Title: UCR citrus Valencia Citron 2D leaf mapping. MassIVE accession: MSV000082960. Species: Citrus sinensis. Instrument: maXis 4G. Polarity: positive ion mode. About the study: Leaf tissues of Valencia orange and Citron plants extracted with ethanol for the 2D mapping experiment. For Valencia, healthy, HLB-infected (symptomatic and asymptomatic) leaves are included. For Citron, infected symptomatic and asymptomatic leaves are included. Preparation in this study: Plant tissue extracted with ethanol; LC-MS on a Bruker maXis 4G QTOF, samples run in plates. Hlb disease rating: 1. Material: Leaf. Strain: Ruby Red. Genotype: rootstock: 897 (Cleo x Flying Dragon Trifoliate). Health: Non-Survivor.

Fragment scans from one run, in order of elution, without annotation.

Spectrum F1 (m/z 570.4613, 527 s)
strong (>30%): 89.0587 133.0850 371.2332 553.4352 570.4562
medium (5-30%): 177.1123 221.1378 258.2784 273.2665 328.1869 340.2009 372.2365 452.9789 527.8091

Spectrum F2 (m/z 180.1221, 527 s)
strong (>30%): 158.9667 161.1330 164.9251 169.1148
medium (5-30%): 81.0729 118.9758 129.9802 137.9227 165.1314

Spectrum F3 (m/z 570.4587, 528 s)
strong (>30%): 89.0605 371.2279 570.4570
medium (5-30%): 133.0863 177.1119 294.9471 327.1956 372.2184 554.4300 567.3458
weak (<5%): 266.8757 298.2571 466.1974 531.6081

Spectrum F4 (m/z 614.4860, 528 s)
strong (>30%): 133.0866 337.1024 614.4838
medium (5-30%): 89.0604 133.0666 142.9698 143.0882 165.0678 302.2474 336.2261 338.1082 415.2507 416.2615 611.3687

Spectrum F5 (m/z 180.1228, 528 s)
strong (>30%): 81.0711 107.0870 116.9879 138.1024 139.9662 158.9713 162.0895 163.0795 169.1153 174.0455 175.9834 176.9785 178.1126 180.1194

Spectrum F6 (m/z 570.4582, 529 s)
strong (>30%): 133.0877 371.2296 570.4572
medium (5-30%): 89.0603 177.1156 234.0194 283.1744 327.1910 372.2408 517.7124 547.0538 553.4303
weak (<5%): 104.0400 528.9930

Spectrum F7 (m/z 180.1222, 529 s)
strong (>30%): 140.0805 157.9755 165.9879 169.1156 170.9209 171.0319 178.1196
medium (5-30%): 109.0992 125.9686 133.0016 158.9133 178.0556

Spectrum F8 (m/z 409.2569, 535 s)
strong (>30%): 409.2556
medium (5-30%): 153.0949 159.0246 169.0474 194.9653 235.1407 241.2192 269.8548 300.1365 335.1558 336.9504 360.9951 366.9188 387.1148

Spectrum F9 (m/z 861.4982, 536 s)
strong (>30%): 689.3453 690.3593 861.4968
medium (5-30%): 135.1162 334.2421 465.2095 544.4184 551.2783 659.3344 678.3554 757.4166 758.4269 775.4193 776.4358

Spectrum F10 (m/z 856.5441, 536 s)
strong (>30%): 121.1048 145.1005 259.2068 270.1783 333.2419 369.0795 465.2127 509.2947 527.3782 533.3934 609.4550 689.3491 690.3403 833.5884

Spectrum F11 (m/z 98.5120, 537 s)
strong (>30%): 96.0083
medium (5-30%): 86.0081 87.0046 97.0092

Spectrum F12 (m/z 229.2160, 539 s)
strong (>30%): 229.2182
medium (5-30%): 81.0743 83.9941 85.1033 89.0721 121.0875 146.9898 159.0473 175.0369 186.9540 191.1866 193.1965 211.0764
weak (<5%): 181.9761

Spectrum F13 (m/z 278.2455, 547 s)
strong (>30%): 278.2474
medium (5-30%): 97.0982 109.1025 117.0851 153.1259 167.1057 179.1778 213.1982 213.9221 231.9416 238.9511 245.2300 261.1827 268.0829

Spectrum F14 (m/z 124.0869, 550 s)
strong (>30%): 124.0865
medium (5-30%): 84.9579

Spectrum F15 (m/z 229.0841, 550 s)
strong (>30%): 229.0859
medium (5-30%): 119.9743 147.0410 159.0433 160.0395 163.9648 175.0398 186.1425 186.9609 186.9805 195.1451 204.1405 205.9521 216.9365

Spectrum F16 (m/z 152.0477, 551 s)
strong (>30%): 152.0474
medium (5-30%): 81.0708 133.9307

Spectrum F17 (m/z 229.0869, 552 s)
strong (>30%): 229.0856
medium (5-30%): 131.0522 133.0381 142.9889 163.9371 175.0409 176.0403 183.9569 184.9883 186.1397 186.9547 193.0696 204.9689 212.1720

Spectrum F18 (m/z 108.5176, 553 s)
strong (>30%): 87.0061 96.0066 96.9972 98.0166

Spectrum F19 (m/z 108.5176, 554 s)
strong (>30%): 86.9914 87.0059 95.0120 96.0091 98.0143 99.9459

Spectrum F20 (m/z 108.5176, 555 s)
strong (>30%): 77.9821 87.0049 96.0105 98.0086
medium (5-30%): 86.0051

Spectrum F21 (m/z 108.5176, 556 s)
strong (>30%): 87.0049 98.0134
medium (5-30%): 86.0020 99.9390 107.0172

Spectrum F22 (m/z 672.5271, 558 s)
strong (>30%): 672.5262
medium (5-30%): 89.0597 133.0852 177.1139 459.2752 581.2668 595.2397 599.2946 609.2258 609.2698 627.2843 654.1362 655.5017 669.2736

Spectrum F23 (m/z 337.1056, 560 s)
strong (>30%): 337.1046
medium (5-30%): 121.0984 128.1065 131.0042 172.9846 205.0068 255.9139 293.9003 296.3392 318.0162 319.0636 319.2767
weak (<5%): 289.0046 311.8727

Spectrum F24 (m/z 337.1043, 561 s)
strong (>30%): 337.1049
medium (5-30%): 103.0784 105.0168 151.1422 151.9440 199.1473 214.0469 289.1061 309.2432
weak (<5%): 150.9969 186.0398 224.0313 259.2441 308.1608

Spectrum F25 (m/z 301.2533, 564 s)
strong (>30%): 282.2786 301.2531
medium (5-30%): 179.1347 283.2804
weak (<5%): 84.0835 125.1313 151.0349 174.0520 188.0677 217.0479 254.1438 258.1346 265.2467 276.9409

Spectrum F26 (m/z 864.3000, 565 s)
strong (>30%): 301.2529 301.7544 304.2607 441.8870 582.5264 583.0280
medium (5-30%): 302.2575 305.2632 442.3947 442.8871 583.5358 584.0341 584.5207
weak (<5%): 310.2626

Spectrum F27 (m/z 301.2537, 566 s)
strong (>30%): 282.2804 301.2530
medium (5-30%): 97.0654 107.0858 133.0991 149.1332 151.1538 170.1254 184.0678 184.8839 256.1261 259.0475 265.2503 283.2871

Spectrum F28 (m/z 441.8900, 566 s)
strong (>30%): 241.2171 301.2536 301.7567 441.8868
medium (5-30%): 180.9259 182.1068 301.1678 301.7094 302.2631 304.2617 321.7598 361.3381 423.2088 424.2144

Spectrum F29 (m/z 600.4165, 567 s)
strong (>30%): 145.0982 195.1180 221.1544 325.2131 520.3453 600.4194
medium (5-30%): 95.0854 133.1003 157.0980 167.1074 170.1050 185.1323 352.2397 507.3464

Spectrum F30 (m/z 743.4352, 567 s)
strong (>30%): 743.4393
medium (5-30%): 335.2545 465.2068 519.3075
weak (<5%): 93.0733 108.0896 135.1183 148.1202 208.1380 282.1742 410.1774 462.9095 534.2192 716.1614
